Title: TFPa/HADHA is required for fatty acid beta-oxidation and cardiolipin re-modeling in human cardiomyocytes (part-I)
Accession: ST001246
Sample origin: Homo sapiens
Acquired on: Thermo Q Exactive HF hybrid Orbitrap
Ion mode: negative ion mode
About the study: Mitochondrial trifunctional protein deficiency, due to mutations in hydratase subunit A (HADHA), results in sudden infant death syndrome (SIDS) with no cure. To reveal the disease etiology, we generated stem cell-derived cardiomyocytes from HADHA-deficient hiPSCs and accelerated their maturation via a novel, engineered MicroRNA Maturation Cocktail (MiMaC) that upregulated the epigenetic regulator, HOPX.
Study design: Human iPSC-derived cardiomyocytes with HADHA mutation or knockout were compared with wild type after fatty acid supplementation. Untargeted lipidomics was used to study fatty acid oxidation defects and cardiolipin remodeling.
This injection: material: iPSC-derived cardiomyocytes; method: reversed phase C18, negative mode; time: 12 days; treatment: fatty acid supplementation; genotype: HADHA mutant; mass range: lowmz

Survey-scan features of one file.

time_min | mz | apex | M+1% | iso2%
12.71 | 413.003 | 2.4e5 | - | -
12.71 | 174.954 | 2.1e5 | - | -
12.71 | 166.993 | 2.1e5 | - | -
12.71 | 248.997 | 1.9e5 | - | -
12.71 | 302.962 | 1.6e5 | - | -
12.72 | 100.914 | 2.1e5 | - | -
12.73 | 316.104 | 4.3e5 | - | -
12.73 | 123.901 | 3.3e5 | - | -
12.73 | 298.130 | 2.4e5 | - | -
12.74 | 116.933 | 8.7e5 | - | -
12.74 | 158.968 | 1.6e5 | - | -
12.74 | 212.059 | 3.2e5 | - | -
12.74 | 125.899 | 1.4e5 | - | -
12.75 | 212.131 | 6.8e5 | - | -
12.76 | 200.945 | 1.6e5 | - | -
12.76 | 282.948 | 2.3e5 | - | -
12.76 | 431.193 | 1.9e5 | - | -
12.77 | 200.858 | 3.5e5 | - | -
12.77 | 198.896 | 2.9e5 | - | -
12.78 | 185.911 | 1.7e5 | - | -
12.79 | 283.969 | 4.6e5 | - | -
12.79 | 411.024 | 1.7e5 | - | -
12.79 | 134.893 | 9.6e5 | - | -
12.79 | 200.892 | 2.2e5 | - | -
12.80 | 212.016 | 6.6e5 | 10 | -
12.86 | 122.035 | 1.8e5 | - | -
12.87 | 115.920 | 9.7e5 | - | -
12.88 | 232.965 | 1.8e5 | - | -
12.89 | 115.919 | 9.2e5 | - | -
12.90 | 212.015 | 4.7e5 | - | -
12.90 | 212.059 | 2.8e5 | - | -
12.92 | 119.024 | 2.4e5 | - | -
12.92 | 133.013 | 1.9e5 | - | -
12.94 | 212.928 | 1.6e5 | - | -
12.95 | 211.227 | 1.6e5 | - | -
12.96 | 212.925 | 1.7e5 | - | -
12.98 | 212.015 | 5.5e5 | - | -
